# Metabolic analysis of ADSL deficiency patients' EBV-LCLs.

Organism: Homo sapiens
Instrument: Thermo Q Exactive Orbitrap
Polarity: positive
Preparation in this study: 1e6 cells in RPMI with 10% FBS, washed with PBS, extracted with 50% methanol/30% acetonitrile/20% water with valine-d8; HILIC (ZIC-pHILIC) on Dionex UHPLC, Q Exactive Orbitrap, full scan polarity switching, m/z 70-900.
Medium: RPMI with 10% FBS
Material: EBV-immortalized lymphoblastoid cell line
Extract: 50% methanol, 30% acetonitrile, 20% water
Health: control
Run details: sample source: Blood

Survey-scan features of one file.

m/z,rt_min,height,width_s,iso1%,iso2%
317.115,18.45,8.2e4,23,-,-
325.178,18.47,9.5e5,20,17,-
277.095,18.47,5.1e5,22,12,-
232.040,18.47,4.2e5,24,12,-
288.007,18.47,1.0e5,23,-,-
112.931,18.47,9.8e4,18,-,-
365.157,18.47,8.1e4,15,-,-
364.964,18.50,3.6e5,25,13,-
98.984,18.50,3.4e5,27,-,-
828.423,18.50,1.1e5,34,-,-
198.923,18.52,1.5e5,19,-,-
184.073,18.54,1.6e5,89,-,-
167.082,18.54,8.5e4,34,-,-
421.174,18.58,1.4e5,29,-,-
98.984,18.62,3.6e5,10,-,-
329.012,18.62,1.4e5,9,-,-
139.050,18.62,9.5e4,33,-,-
290.884,18.69,1.8e5,17,-,-
334.874,18.69,1.3e5,14,-,-
160.181,18.71,1.9e5,130,-,-
225.135,18.73,8.2e4,129,-,-
246.133,18.75,8.4e4,18,-,-
828.087,18.77,1.1e5,23,-,-
167.082,18.77,8.5e4,11,-,-
98.984,18.79,4.2e5,9,-,-
402.882,18.81,8.8e4,63,-,-
526.883,18.81,8.1e4,37,-,-
120.102,18.84,1.3e5,149,-,-
828.256,18.86,1.4e5,29,-,-
191.164,18.86,8.2e4,192,-,-
118.089,18.88,1.3e5,18,-,-
252.928,18.92,1.2e5,56,-,-
98.984,18.94,3.9e5,6,-,-
380.900,18.94,1.1e5,66,-,-
274.910,18.98,3.2e5,57,-,-
318.900,18.98,2.1e5,56,-,-
340.882,18.98,1.4e5,40,-,-
209.069,18.98,8.8e4,102,-,-
142.948,19.01,1.5e5,202,-,-
175.119,19.01,1.4e5,75,-,-
